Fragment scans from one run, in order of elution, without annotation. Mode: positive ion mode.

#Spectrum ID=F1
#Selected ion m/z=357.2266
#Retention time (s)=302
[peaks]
106.083,125
123.111,83
158.979,108
172.132,78
189.053,153
226.104,103
261.046,105
300.761,89
355.281,105
357.223,999
$$$$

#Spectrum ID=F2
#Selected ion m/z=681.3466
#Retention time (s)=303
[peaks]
133.085,69
215.129,193
253.150,67
267.118,78
437.211,66
678.403,138
679.328,166
679.388,202
679.451,287
681.347,999
$$$$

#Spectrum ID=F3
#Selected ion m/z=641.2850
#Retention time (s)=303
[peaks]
227.060,316
227.128,315
245.068,211
263.078,178
453.178,519
454.184,199
471.193,278
639.328,144
639.359,125
641.283,999
$$$$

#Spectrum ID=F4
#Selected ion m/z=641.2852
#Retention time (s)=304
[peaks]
171.100,144
215.127,220
227.057,309
227.129,308
245.070,298
335.220,222
453.181,270
638.407,143
639.340,398
641.284,999
$$$$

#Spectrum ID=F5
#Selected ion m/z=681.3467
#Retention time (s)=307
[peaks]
177.110,63
184.073,73
215.127,135
227.128,86
678.393,115
678.461,95
678.898,116
679.360,200
679.459,999
681.348,955
$$$$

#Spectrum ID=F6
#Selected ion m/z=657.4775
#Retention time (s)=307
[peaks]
215.128,604
227.129,993
261.039,604
397.221,789
471.259,611
623.346,740
641.356,567
654.377,999
655.350,623
655.397,863
$$$$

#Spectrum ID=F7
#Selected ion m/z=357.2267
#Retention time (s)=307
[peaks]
89.059,90
111.077,200
127.113,254
175.094,249
252.051,95
321.240,105
333.043,90
338.191,110
355.256,141
357.231,999
$$$$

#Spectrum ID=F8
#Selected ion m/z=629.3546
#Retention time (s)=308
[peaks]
133.083,274
171.102,421
227.128,209
387.241,209
469.245,242
609.384,245
611.345,318
626.329,999
627.336,389
627.371,392
$$$$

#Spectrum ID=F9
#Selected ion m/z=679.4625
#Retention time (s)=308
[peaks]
89.058,80
175.133,81
184.074,92
215.127,192
353.267,173
676.352,125
676.864,77
677.387,131
677.434,175
679.465,999
$$$$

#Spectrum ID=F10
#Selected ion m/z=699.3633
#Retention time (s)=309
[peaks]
215.126,978
216.133,204
227.129,171
537.293,190
679.425,171
696.405,284
696.441,249
697.328,179
697.408,434
699.364,999
$$$$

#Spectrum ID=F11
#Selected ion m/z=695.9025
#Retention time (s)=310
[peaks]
89.057,365
171.099,516
184.073,424
199.134,510
215.128,999
353.271,462
692.382,607
693.367,537
693.427,725
694.382,811
$$$$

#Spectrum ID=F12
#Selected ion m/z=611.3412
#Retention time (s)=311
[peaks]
125.095,221
133.084,384
177.113,301
199.131,257
215.119,326
387.164,188
608.318,304
609.328,475
609.351,436
611.338,999
$$$$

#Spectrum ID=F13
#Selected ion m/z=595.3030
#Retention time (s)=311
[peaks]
125.094,367
215.127,492
407.205,444
575.280,642
592.330,459
592.353,459
592.395,473
593.326,999
593.372,420
593.410,401
$$$$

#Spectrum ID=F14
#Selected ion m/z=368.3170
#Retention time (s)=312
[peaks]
79.055,49
88.073,186
106.085,809
123.120,39
126.060,53
162.071,37
299.741,41
350.309,75
353.204,47
368.317,999
$$$$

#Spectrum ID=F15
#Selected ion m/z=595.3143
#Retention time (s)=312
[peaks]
89.058,102
145.124,77
215.126,70
323.255,75
407.209,84
575.273,63
592.350,99
592.404,79
593.352,278
595.310,999
$$$$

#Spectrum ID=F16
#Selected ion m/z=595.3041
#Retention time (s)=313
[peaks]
199.132,131
295.141,97
407.199,81
411.225,88
421.222,73
575.284,127
592.352,72
592.387,95
593.335,300
595.308,999
$$$$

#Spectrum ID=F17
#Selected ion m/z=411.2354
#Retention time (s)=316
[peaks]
169.091,55
211.091,75
267.120,74
309.125,55
355.299,55
378.186,55
395.264,60
409.273,99
409.305,86
411.234,999
$$$$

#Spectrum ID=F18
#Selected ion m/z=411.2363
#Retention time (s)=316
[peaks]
95.083,61
107.085,75
111.071,56
239.099,61
247.055,61
317.172,53
379.301,70
409.254,55
409.327,58
411.234,999
$$$$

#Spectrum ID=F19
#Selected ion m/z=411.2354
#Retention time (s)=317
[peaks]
89.055,41
99.077,35
199.128,38
209.115,35
295.241,37
389.204,61
393.267,56
394.354,48
409.262,43
411.234,999
$$$$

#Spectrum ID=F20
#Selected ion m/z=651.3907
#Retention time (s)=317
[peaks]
133.089,168
184.076,157
319.235,161
335.222,193
337.233,211
339.247,302
648.419,152
649.316,148
649.376,347
651.383,999
$$$$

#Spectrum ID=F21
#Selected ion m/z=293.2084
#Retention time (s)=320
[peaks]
99.079,73
212.137,78
221.067,81
233.092,118
234.018,67
245.080,95
277.169,87
277.197,95
277.222,92
293.208,999
$$$$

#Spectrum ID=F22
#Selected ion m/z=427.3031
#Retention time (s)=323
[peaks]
100.083,111
109.105,131
155.106,180
345.165,121
352.189,121
391.280,111
409.350,118
419.242,114
425.286,245
427.304,999
$$$$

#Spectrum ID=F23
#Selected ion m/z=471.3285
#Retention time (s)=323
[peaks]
145.102,68
201.127,46
234.183,55
258.991,78
405.167,176
428.172,68
468.313,110
469.272,68
469.310,117
471.329,999
$$$$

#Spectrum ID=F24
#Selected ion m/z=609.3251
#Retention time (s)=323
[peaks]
125.091,57
151.113,58
199.133,67
215.129,73
421.219,82
437.225,66
606.369,65
607.341,161
607.384,90
609.326,999
$$$$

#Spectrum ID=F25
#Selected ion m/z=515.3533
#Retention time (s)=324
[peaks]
119.082,35
184.072,72
209.119,31
355.223,33
357.192,32
415.225,30
470.235,31
513.338,158
513.621,34
515.356,999
$$$$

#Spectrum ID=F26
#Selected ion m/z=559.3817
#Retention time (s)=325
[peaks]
81.068,33
171.150,42
177.110,37
221.140,34
289.189,41
543.313,51
556.316,45
557.334,91
557.375,79
559.382,999
$$$$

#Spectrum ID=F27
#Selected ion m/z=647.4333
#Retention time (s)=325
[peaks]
171.136,77
215.132,68
335.220,55
339.255,62
596.333,61
644.018,60
644.348,68
644.408,97
645.394,133
647.434,999
$$$$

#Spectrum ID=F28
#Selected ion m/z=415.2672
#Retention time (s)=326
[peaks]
111.081,93
125.092,90
125.131,82
295.229,79
315.183,84
321.144,63
399.327,74
413.255,75
413.286,86
415.264,999
$$$$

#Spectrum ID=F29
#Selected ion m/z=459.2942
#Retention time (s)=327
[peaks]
121.110,57
205.159,51
223.136,53
335.208,86
396.294,49
441.328,57
443.326,73
457.286,75
457.315,106
459.296,999
$$$$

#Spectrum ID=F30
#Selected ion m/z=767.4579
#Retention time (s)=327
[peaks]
89.057,128
171.104,174
763.424,120
763.465,166
763.935,155
764.415,199
764.952,143
765.425,285
765.491,163
767.456,999
$$$$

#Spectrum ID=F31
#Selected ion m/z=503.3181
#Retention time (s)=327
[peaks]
139.113,42
171.139,39
199.146,42
420.243,45
441.345,46
500.272,76
500.814,63
501.290,160
501.330,124
503.317,999
$$$$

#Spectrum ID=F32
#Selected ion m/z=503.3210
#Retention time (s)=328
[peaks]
152.059,225
161.132,172
171.137,140
215.129,247
361.181,189
365.152,133
483.269,137
501.264,205
501.328,342
503.319,999
$$$$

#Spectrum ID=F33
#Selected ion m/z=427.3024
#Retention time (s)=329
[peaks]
93.068,56
271.167,60
277.127,64
305.215,55
323.264,52
337.154,52
395.294,58
419.193,50
425.254,75
427.301,999
$$$$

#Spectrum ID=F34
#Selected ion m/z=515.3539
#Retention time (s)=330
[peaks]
104.106,17
183.135,18
184.073,63
213.153,16
291.109,13
497.335,15
512.303,20
513.291,25
513.340,167
515.354,999
$$$$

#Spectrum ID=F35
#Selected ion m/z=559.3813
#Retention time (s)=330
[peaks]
149.060,20
187.114,25
189.111,25
291.185,24
319.226,25
450.266,20
556.353,35
557.330,61
557.367,143
559.381,999
$$$$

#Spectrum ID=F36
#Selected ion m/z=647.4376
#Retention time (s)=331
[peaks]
89.061,61
225.163,55
259.168,48
333.202,45
337.243,44
609.411,47
644.395,96
645.368,128
645.406,182
647.435,999
$$$$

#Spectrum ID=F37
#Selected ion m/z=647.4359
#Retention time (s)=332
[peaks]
125.066,95
193.159,92
201.111,111
255.158,106
319.241,97
322.257,109
323.258,95
644.404,257
645.369,354
647.429,999
$$$$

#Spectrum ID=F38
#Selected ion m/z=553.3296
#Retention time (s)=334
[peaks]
199.133,154
205.017,98
245.136,121
291.194,94
535.338,110
536.359,94
537.345,96
551.295,294
551.339,214
553.333,999
$$$$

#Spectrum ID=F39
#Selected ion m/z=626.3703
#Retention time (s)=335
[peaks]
290.934,51
541.004,54
559.016,60
623.031,999
623.320,55
623.362,56
623.864,46
624.031,297
624.381,46
626.371,107
$$$$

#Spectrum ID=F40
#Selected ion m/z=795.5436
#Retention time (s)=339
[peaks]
133.085,104
791.436,80
791.515,145
791.951,83
792.466,134
792.531,151
793.386,75
793.442,200
793.514,143
795.548,999
$$$$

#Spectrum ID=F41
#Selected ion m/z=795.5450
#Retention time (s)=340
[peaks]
89.058,118
227.130,139
481.287,91
781.444,93
791.506,262
792.437,108
792.513,425
793.417,146
793.497,273
795.548,999
$$$$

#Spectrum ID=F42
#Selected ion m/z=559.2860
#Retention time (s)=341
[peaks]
89.059,458
133.086,778
223.110,442
227.131,458
297.150,475
307.262,999
518.182,540
521.353,491
557.360,671
559.278,925
$$$$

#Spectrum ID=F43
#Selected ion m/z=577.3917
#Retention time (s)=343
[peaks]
89.057,190
133.096,150
177.110,106
263.239,159
307.266,434
308.267,152
575.286,356
575.324,226
575.353,243
577.388,999
$$$$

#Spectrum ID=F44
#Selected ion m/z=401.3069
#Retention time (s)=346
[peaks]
129.053,78
147.114,70
149.134,129
189.116,72
211.150,78
282.286,161
356.999,75
383.292,150
391.163,75
401.307,999
$$$$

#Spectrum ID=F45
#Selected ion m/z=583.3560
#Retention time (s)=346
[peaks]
89.057,350
233.069,303
263.237,384
307.264,999
506.294,308
563.360,511
580.345,781
580.844,767
581.358,919
581.855,459
$$$$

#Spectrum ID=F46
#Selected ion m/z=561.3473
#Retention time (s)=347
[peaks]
227.129,125
245.135,116
263.236,90
307.261,202
543.377,92
558.342,160
558.372,171
559.331,255
559.383,276
561.342,999
$$$$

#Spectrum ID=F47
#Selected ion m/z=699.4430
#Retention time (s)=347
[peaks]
89.059,127
171.147,113
307.265,104
605.422,357
606.423,106
696.405,164
696.897,111
697.407,300
697.456,168
699.444,999
$$$$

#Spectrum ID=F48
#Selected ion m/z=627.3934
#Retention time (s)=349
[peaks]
95.081,353
123.093,245
153.091,343
307.267,695
415.251,260
624.032,999
624.365,842
625.304,358
625.361,661
625.870,240
$$$$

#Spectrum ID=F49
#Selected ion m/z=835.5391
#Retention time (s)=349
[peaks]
133.081,64
737.502,221
738.502,102
739.507,47
831.513,56
832.458,44
832.492,47
833.430,84
833.523,127
835.542,999
$$$$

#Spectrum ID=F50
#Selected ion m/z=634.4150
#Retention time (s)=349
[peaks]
142.086,164
154.086,306
436.344,139
454.353,999
455.356,251
472.364,353
613.360,173
631.406,336
632.362,171
632.409,192
$$$$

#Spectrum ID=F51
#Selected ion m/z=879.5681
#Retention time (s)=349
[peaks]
184.069,46
227.130,49
307.260,43
321.249,44
781.534,270
875.533,96
876.539,64
877.484,79
877.547,146
879.564,999
$$$$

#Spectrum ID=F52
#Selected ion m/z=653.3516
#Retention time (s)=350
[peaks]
125.095,179
215.121,104
223.119,100
307.257,171
465.245,171
491.352,108
649.906,191
650.396,345
651.369,292
653.355,999
$$$$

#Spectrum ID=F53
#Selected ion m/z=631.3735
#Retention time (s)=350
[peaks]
124.074,170
142.086,463
154.085,622
215.128,143
227.133,210
454.354,999
455.355,204
472.362,209
627.882,205
629.413,416
$$$$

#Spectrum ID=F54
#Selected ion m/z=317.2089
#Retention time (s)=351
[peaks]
83.084,48
105.071,42
106.086,82
132.055,49
162.969,48
172.991,45
185.132,55
315.156,48
315.192,69
317.211,999
$$$$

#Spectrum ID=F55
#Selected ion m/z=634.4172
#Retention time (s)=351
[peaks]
142.088,144
154.084,314
436.337,191
454.352,999
455.354,405
472.361,266
616.409,180
631.407,272
632.392,242
632.447,149
$$$$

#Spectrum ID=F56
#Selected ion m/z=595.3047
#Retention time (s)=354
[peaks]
223.075,371
279.139,343
295.131,557
296.133,216
559.286,662
560.287,413
577.295,999
578.298,281
593.326,260
593.370,232
$$$$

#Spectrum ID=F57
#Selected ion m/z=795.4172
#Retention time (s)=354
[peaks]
89.056,92
215.130,112
693.474,107
694.474,245
791.471,123
791.509,168
792.465,143
792.523,170
793.439,132
795.420,999
$$$$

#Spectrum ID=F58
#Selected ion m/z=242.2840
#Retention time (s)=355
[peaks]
117.071,51
129.006,43
142.077,84
147.111,97
209.093,86
209.126,81
242.287,999
$$$$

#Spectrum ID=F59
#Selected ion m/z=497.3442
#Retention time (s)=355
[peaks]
184.072,129
307.260,41
323.255,42
433.198,57
446.286,41
481.318,42
489.269,34
494.293,51
495.331,77
497.345,999
$$$$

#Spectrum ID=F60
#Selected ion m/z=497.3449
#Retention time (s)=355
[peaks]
133.085,28
184.072,128
307.263,40
397.174,24
446.281,19
494.293,19
494.751,26
494.791,24
495.322,47
497.345,999
$$$$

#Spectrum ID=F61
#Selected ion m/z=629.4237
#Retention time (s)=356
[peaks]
109.104,32
133.087,32
155.107,27
237.222,31
307.255,30
625.364,34
626.385,263
626.875,207
627.398,163
629.422,999
$$$$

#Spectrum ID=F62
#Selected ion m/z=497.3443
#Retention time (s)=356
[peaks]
89.058,18
98.983,20
133.087,19
184.073,304
323.254,18
433.193,19
446.284,27
494.303,51
495.325,80
497.346,999
$$$$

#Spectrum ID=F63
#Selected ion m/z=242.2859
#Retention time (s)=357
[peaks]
85.100,103
95.044,34
111.105,34
133.990,29
149.096,37
184.955,34
203.015,38
221.120,40
226.260,34
242.284,999
$$$$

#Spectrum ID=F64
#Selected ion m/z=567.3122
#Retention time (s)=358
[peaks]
279.226,95
379.223,64
393.226,97
532.293,83
550.313,70
564.324,81
564.356,148
565.306,91
565.370,158
567.315,999
$$$$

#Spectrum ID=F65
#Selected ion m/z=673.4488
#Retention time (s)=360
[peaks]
89.058,35
175.154,36
215.127,35
307.264,70
467.319,31
670.418,91
670.906,63
671.401,90
671.902,30
673.449,999
$$$$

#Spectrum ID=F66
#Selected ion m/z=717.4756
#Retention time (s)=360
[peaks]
133.099,32
199.133,33
215.131,36
275.200,58
307.266,58
661.441,30
714.430,91
715.406,68
715.451,131
717.477,999
$$$$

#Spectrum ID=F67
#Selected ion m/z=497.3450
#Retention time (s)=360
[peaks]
124.998,19
125.096,15
184.074,196
307.266,39
323.260,12
479.340,12
494.304,24
494.805,11
495.329,39
497.344,999
$$$$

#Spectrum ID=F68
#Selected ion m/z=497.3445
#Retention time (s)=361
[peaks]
83.084,7
184.073,117
227.204,8
293.160,7
307.269,28
311.252,7
494.292,12
494.346,7
495.328,34
497.345,999
$$$$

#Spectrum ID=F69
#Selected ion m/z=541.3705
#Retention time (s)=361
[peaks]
141.129,9
193.123,10
255.203,12
307.259,34
506.353,9
521.342,13
538.339,20
538.833,9
539.352,109
541.372,999
$$$$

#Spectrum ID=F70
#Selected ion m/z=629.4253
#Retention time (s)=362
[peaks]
199.128,48
241.219,51
564.354,45
622.394,52
625.358,60
626.357,112
626.398,169
627.360,93
627.403,129
629.426,999
$$$$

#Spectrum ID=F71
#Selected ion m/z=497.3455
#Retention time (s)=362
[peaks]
89.058,22
184.071,147
217.198,20
227.132,17
245.140,19
307.263,41
415.179,17
494.792,23
495.327,50
497.345,999
$$$$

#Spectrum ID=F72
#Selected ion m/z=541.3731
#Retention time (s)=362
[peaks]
89.064,14
125.096,23
179.107,18
191.167,13
307.263,47
522.344,21
538.341,51
539.348,145
539.412,38
541.372,999
$$$$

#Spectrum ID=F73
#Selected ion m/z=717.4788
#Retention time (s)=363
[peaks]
125.094,31
307.270,37
337.206,41
419.227,35
714.430,61
714.483,34
714.522,38
714.942,35
715.417,73
717.476,999
$$$$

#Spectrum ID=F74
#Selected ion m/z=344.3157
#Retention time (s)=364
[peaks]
88.074,322
106.085,152
163.027,61
167.074,71
200.056,69
251.082,67
283.262,313
309.283,73
336.208,105
344.317,999
$$$$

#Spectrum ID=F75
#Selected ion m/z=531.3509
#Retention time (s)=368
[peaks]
171.101,73
227.126,67
343.247,58
371.245,110
387.238,69
513.341,71
529.315,475
529.363,234
529.821,175
531.352,999
$$$$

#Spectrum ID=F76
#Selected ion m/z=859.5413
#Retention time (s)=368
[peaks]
325.273,23
567.296,21
773.424,40
855.587,35
856.478,20
856.567,30
857.504,31
857.566,25
857.998,17
859.542,999
$$$$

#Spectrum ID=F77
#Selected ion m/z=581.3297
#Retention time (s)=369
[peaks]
133.085,68
171.101,37
227.126,57
281.141,37
304.090,36
307.263,43
393.224,95
437.213,69
579.341,38
581.329,999
$$$$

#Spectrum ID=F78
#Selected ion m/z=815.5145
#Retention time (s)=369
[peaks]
184.073,50
215.126,19
729.402,47
730.403,33
811.553,37
812.464,16
812.569,28
813.508,25
813.565,16
815.515,999
$$$$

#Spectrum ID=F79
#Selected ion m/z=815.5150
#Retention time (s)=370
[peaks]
133.083,9
184.074,33
243.124,9
287.147,12
463.255,10
729.407,47
730.407,13
811.564,34
812.563,15
815.513,999
$$$$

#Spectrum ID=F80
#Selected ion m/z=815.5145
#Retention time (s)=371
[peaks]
89.057,13
184.073,13
199.096,10
248.209,9
271.153,9
729.402,38
730.407,13
811.563,22
812.560,20
815.515,999
$$$$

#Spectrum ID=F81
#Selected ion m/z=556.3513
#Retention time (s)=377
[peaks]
89.058,138
133.084,159
166.090,65
177.113,110
254.145,71
545.359,71
553.352,236
553.843,124
554.372,172
556.351,999
$$$$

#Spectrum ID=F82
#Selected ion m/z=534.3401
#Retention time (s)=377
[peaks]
89.058,161
133.084,122
177.111,97
210.118,86
221.140,58
523.350,99
531.386,999
531.833,85
532.391,409
534.336,947
$$$$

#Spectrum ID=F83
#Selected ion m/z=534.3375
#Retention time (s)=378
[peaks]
89.058,71
133.085,95
177.113,51
323.257,53
523.345,69
531.386,999
531.831,75
531.859,67
532.390,480
534.338,554
$$$$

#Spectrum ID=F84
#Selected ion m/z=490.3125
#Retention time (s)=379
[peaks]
89.058,147
133.086,128
155.098,54
177.111,88
188.103,57
487.303,137
487.360,439
487.805,99
488.362,168
490.312,999
$$$$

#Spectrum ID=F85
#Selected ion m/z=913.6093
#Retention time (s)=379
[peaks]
89.058,10
909.543,7
909.654,36
909.830,7
910.567,7
910.660,30
911.473,11
911.577,13
911.667,11
913.609,999
$$$$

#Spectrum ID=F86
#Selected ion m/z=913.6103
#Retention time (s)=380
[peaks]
133.080,12
177.113,7
909.576,21
909.656,41
910.546,11
910.658,29
911.506,24
911.568,8
911.612,12
913.609,999
$$$$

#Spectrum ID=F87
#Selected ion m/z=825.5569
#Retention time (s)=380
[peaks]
89.057,5
133.086,7
184.072,13
821.601,32
822.608,18
823.451,10
823.553,7
825.556,999
$$$$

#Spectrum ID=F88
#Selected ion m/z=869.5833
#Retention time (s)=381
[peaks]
89.057,7
139.111,8
177.113,10
184.071,13
865.446,8
865.635,41
866.638,23
867.489,8
867.629,10
869.581,999
$$$$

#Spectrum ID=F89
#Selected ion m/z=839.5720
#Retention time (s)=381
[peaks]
133.087,10
184.071,13
781.521,8
782.520,6
835.622,19
836.613,24
836.673,8
837.486,9
837.561,27
839.571,999
$$$$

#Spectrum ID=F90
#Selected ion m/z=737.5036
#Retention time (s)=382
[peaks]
184.075,8
733.551,10
734.558,8
737.502,999
$$$$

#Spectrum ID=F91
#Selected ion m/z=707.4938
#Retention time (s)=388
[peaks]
704.542,8
707.492,999
$$$$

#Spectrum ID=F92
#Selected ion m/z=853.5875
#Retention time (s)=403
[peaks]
89.057,13
133.082,10
184.074,12
849.567,11
849.604,12
849.651,12
850.638,18
851.504,8
851.576,11
853.588,999
$$$$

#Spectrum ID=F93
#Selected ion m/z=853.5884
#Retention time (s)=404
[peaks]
89.057,10
184.071,10
553.333,8
849.535,7
849.635,31
850.571,10
850.621,12
851.484,8
851.531,13
853.588,999
$$$$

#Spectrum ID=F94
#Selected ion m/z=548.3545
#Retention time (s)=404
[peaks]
89.058,131
133.086,150
177.111,85
221.135,43
537.358,34
537.867,43
545.402,808
545.848,64
546.404,288
548.353,999
$$$$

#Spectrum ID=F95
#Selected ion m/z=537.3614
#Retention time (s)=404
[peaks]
85.097,189
89.058,999
97.101,219
133.084,881
166.089,196
177.111,321
333.189,277
534.341,255
534.382,219
535.356,208
$$$$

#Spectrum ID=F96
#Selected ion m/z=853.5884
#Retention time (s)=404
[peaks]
89.057,11
227.127,12
303.235,10
849.551,15
849.633,36
850.522,13
850.638,21
851.542,19
851.653,9
853.587,999
$$$$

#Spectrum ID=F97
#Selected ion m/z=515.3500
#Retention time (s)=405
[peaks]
85.098,210
89.058,827
103.073,269
133.086,434
144.078,258
177.112,323
221.138,214
333.192,274
513.356,252
515.355,999
$$$$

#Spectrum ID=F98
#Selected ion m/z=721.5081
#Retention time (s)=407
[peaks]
133.083,8
184.072,23
395.217,6
703.907,8
717.546,6
718.404,8
718.563,14
719.416,7
719.482,14
721.509,999
$$$$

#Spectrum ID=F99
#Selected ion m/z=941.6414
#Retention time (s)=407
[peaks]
937.594,13
937.684,35
938.704,17
939.595,10
939.628,8
941.642,999
$$$$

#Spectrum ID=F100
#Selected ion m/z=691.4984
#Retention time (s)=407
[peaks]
133.087,20
283.264,14
687.446,27
687.943,156
688.441,110
688.546,14
688.944,47
689.488,31
689.542,12
691.497,999
$$$$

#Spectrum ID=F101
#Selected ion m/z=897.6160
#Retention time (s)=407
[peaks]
893.573,5
893.662,34
894.663,19
895.548,7
895.589,6
895.676,10
897.616,999
$$$$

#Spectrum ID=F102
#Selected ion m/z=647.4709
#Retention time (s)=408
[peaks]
85.099,11
89.059,35
133.084,24
177.113,13
643.414,13
643.913,188
644.416,163
644.927,21
645.448,42
647.471,999
$$$$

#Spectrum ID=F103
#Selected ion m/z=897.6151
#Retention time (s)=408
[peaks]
133.085,7
893.595,12
893.664,43
894.662,21
895.601,10
895.670,7
897.615,999
$$$$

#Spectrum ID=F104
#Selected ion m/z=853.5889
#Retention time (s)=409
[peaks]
133.085,7
177.110,5
849.553,7
849.638,29
850.648,13
851.502,6
851.565,9
851.640,6
853.587,999
$$$$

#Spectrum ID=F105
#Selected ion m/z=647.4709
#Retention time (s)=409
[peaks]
89.058,20
133.086,15
184.074,11
643.416,12
643.914,183
644.417,117
644.520,10
644.909,17
645.454,34
647.470,999
$$$$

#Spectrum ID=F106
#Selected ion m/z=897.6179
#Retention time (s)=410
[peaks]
89.059,9
177.117,5
893.666,28
894.535,6
894.599,6
894.659,13
895.657,6
897.614,999
$$$$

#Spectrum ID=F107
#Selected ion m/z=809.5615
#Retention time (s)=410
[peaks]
89.056,13
133.085,6
184.074,19
805.520,9
805.606,23
806.521,7
806.620,10
807.516,11
809.561,999
$$$$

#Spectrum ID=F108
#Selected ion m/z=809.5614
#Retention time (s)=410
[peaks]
89.057,6
184.072,12
805.516,10
805.608,29
806.612,12
807.501,8
807.544,7
809.561,999
$$$$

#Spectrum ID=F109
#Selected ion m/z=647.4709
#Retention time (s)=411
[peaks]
89.058,17
133.086,19
177.110,15
283.261,16
643.427,10
643.913,160
644.416,101
644.922,35
645.453,29
647.471,999
$$$$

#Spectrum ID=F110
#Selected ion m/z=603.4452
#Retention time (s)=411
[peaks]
89.057,21
133.086,23
177.112,34
283.264,39
599.887,157
600.388,123
600.888,41
601.393,38
601.427,39
603.445,999
$$$$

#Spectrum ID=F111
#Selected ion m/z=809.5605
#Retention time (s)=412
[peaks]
184.073,8
805.516,6
805.610,16
806.616,14
807.479,7
807.556,6
807.618,5
809.561,999
$$$$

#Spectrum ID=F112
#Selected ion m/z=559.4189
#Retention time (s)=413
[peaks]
89.058,32
133.087,22
177.111,35
249.038,13
283.264,36
555.863,72
556.365,137
556.861,29
557.381,20
559.418,999
$$$$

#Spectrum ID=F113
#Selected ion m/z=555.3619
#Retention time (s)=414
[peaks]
85.099,37
89.058,124
133.085,95
155.099,49
177.111,64
309.277,39
552.349,60
552.858,49
553.342,114
555.362,999
$$$$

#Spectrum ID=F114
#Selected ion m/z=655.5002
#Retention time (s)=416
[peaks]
89.058,904
133.085,929
177.111,645
184.072,919
271.262,999
315.288,666
459.279,712
652.422,733
653.417,514
655.502,712
$$$$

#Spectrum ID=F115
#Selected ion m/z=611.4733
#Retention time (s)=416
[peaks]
85.098,407
89.058,834
133.085,919
177.113,428
271.264,999
283.263,641
415.254,729
608.034,600
608.373,395
611.478,536
$$$$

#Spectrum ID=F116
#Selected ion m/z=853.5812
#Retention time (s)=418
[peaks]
133.084,11
283.264,70
284.268,13
849.631,14
850.575,12
850.647,11
851.072,8
851.509,16
851.564,18
853.589,999
$$$$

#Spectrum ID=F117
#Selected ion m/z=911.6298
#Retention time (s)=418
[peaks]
89.058,8
395.362,6
907.600,24
907.677,22
908.598,18
908.681,10
909.537,6
909.621,12
911.632,999
$$$$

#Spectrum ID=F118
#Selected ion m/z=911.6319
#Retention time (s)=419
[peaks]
89.059,8
907.603,44
907.678,28
908.599,42
908.683,12
909.603,20
909.683,7
911.631,999
$$$$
